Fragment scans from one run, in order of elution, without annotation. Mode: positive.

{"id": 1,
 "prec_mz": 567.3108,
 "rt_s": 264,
 "x": [89.0605,90.0647,133.0843,144.0763,166.0890,177.1110,210.1476,449.2368,481.2585,493.2619,525.2878,565.3018,565.6367,567.3096],
 "rel_int": [0.10,0.04,0.18,0.05,0.06,0.11,0.04,0.04,0.05,0.04,0.10,0.20,0.08,1.00]}

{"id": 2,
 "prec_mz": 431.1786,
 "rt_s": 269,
 "x": [124.9370,185.1146,287.0634,288.0688,431.1784],
 "rel_int": [0.14,0.05,0.12,0.01,1.00]}

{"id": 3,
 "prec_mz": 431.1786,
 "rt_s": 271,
 "x": [124.9371,142.9465,163.0694,185.1146,287.0621,288.0635,431.1784],
 "rel_int": [0.15,0.01,0.01,0.04,0.12,0.01,1.00]}

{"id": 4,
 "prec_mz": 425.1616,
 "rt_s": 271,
 "x": [136.9305,175.0653,180.9499,269.0438,281.0471,283.0610,299.0561,307.0684,317.0649,325.0750,343.0863,369.1056,425.1602],
 "rel_int": [0.05,0.03,0.04,0.06,0.13,0.03,0.24,0.05,0.03,0.11,0.04,0.03,1.00]}

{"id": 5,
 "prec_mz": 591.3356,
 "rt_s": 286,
 "x": [199.1320,215.1263,588.3336,591.3329],
 "rel_int": [0.11,0.05,0.03,1.00]}

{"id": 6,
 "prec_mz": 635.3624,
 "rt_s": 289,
 "x": [199.1350,200.1322,215.1278,381.2244,633.3968,635.3619],
 "rel_int": [0.06,0.03,0.10,0.04,0.16,1.00]}

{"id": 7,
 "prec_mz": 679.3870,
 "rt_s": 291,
 "x": [199.1330,215.1276,303.1799,437.2480,489.2031,511.1835,533.1681,545.1547,552.3125,563.1643,585.1280,676.3969,677.3815,679.3881],
 "rel_int": [0.05,0.06,0.02,0.02,0.02,0.02,0.03,0.03,0.02,0.02,0.01,0.03,0.02,1.00]}

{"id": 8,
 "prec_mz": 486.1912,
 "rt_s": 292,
 "x": [137.1328,143.1064,148.0377,149.0238,166.0502,215.1306,265.0818,352.0109,388.0342,486.1895],
 "rel_int": [0.20,0.32,0.15,1.00,0.32,0.14,0.14,0.26,0.19,0.15]}

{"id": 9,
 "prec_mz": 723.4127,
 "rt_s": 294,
 "x": [121.0729,199.1344,215.1305,723.4129],
 "rel_int": [0.03,0.09,0.04,1.00]}

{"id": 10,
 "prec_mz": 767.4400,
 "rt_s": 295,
 "x": [82.9443,89.0636,199.1340,215.1276,216.1276,765.4467,767.4401],
 "rel_int": [0.02,0.02,0.11,0.08,0.02,0.03,1.00]}

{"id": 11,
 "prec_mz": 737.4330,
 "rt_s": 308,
 "x": [213.1467,734.4265,735.4062,737.4318],
 "rel_int": [0.07,0.06,0.03,1.00]}

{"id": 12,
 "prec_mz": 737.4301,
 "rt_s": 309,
 "x": [89.0597,213.1492,737.4299],
 "rel_int": [0.02,0.05,1.00]}

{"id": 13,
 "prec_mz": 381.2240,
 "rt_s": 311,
 "x": [163.0219,295.1521,379.2007,381.2247],
 "rel_int": [0.04,0.20,0.07,1.00]}

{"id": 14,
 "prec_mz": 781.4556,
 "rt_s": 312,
 "x": [213.1478,239.1621,445.2036,467.1941,468.1960,779.4319,781.4520],
 "rel_int": [0.21,0.05,0.06,0.10,0.06,0.05,1.00]}

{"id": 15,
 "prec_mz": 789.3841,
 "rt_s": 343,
 "x": [323.2619,787.4538,789.3854],
 "rel_int": [0.10,0.11,1.00]}

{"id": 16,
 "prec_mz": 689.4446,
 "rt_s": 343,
 "x": [288.9200,323.2604,687.4220,689.4438],
 "rel_int": [0.03,0.14,0.06,1.00]}

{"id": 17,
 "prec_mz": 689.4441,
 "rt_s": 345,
 "x": [323.2588,686.4086,687.4255,689.4448],
 "rel_int": [0.11,0.05,0.04,1.00]}

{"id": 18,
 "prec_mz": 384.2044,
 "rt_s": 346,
 "x": [109.0999,121.0258,135.1163,137.1329,148.0394,149.0226,150.0273,165.0652,166.0493,225.1041,283.1786,284.1643,301.1899],
 "rel_int": [0.06,0.11,0.07,0.22,0.19,1.00,0.09,0.06,0.20,0.05,0.05,0.23,0.05]}

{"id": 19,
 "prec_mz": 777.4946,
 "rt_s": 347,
 "x": [323.2589,324.2639,367.2473,774.4690,775.4806,777.4980],
 "rel_int": [0.15,0.02,0.13,0.06,0.12,1.00]}

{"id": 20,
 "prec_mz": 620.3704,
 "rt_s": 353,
 "x": [289.9424,331.9556,333.9486,351.9629,393.9702,413.9767,415.9737,455.9868,457.9846,475.9948,477.9894,540.0054,541.0092,558.0156],
 "rel_int": [0.06,0.09,0.05,0.08,0.19,0.11,0.14,0.19,0.05,0.20,0.36,1.00,0.10,0.31]}

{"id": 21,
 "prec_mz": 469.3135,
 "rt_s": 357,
 "x": [171.0623,172.0671,173.0770,215.0871,216.0904,217.1066,259.1147,260.1188,261.1308,262.1391,321.2420,365.2645,467.2943,469.3133],
 "rel_int": [0.07,0.01,0.04,0.09,0.02,0.03,0.59,0.04,0.08,0.02,0.01,0.01,0.07,1.00]}

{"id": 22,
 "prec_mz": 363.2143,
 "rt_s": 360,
 "x": [95.0486,105.0327,130.0304,133.0256,137.1303,148.0387,149.0225,154.1592,160.0385,284.1637,301.0096,363.2135],
 "rel_int": [0.01,0.05,0.01,0.02,0.02,0.02,0.10,0.01,0.01,0.06,0.01,1.00]}

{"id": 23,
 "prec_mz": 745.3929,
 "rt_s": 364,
 "x": [745.3951],
 "rel_int": [1.00]}

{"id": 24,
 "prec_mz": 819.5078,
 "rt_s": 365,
 "x": [323.2563,324.2587,363.2127,400.7614,815.4821,816.4775,817.4756,819.5043],
 "rel_int": [0.13,0.11,0.11,0.06,0.06,0.09,0.15,1.00]}

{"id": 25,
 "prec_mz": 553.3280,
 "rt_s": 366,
 "x": [220.9318,277.2142,323.2614,339.2495,340.2592,551.3075,553.3276],
 "rel_int": [0.05,0.07,0.06,0.08,0.06,0.10,1.00]}

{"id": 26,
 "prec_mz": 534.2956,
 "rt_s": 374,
 "x": [137.1320,138.1349,148.0387,149.0226,150.0252,154.1597,166.0495,178.0496,284.1674,302.1762,303.1807,448.2250,449.2245,466.2358],
 "rel_int": [0.95,0.11,0.27,1.00,0.10,0.32,0.35,0.16,0.33,0.30,0.12,0.64,0.21,0.14]}

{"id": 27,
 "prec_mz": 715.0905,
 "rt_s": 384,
 "x": [133.0873,177.1091,307.2634,427.1954,428.2032,670.7245,671.0624,671.3929,700.0782,700.4088,712.7482,713.0869,713.4258,715.0872],
 "rel_int": [0.09,0.04,0.16,0.04,0.03,0.06,0.13,0.04,0.04,0.04,0.08,0.07,0.06,1.00]}

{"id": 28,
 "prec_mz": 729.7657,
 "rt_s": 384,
 "x": [89.0606,133.0843,177.1165,226.9455,307.2614,308.2703,427.1997,481.2617,685.4010,685.7323,686.0707,727.4248,728.0972,729.7656],
 "rel_int": [0.08,0.07,0.04,0.04,0.17,0.06,0.05,0.08,0.17,0.06,0.05,0.06,0.05,1.00]}

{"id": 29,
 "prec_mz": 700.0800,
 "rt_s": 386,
 "x": [133.0863,175.0950,226.9507,263.2319,288.9234,307.2621,644.0132,656.0509,656.3801,696.9093,698.4069,700.0773],
 "rel_int": [0.07,0.04,0.04,0.05,0.04,0.17,0.05,0.06,0.07,0.04,0.05,1.00]}

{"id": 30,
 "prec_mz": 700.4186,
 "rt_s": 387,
 "x": [133.0858,307.2630,437.1970,700.4096],
 "rel_int": [0.08,0.14,0.07,1.00]}

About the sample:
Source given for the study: Marine Sediment
Instrument: impact
Material: marine reef sediment
Method: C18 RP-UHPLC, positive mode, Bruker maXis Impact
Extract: 50% methanol
Title: SEED Sediment Samples Dec 2018
MassIVE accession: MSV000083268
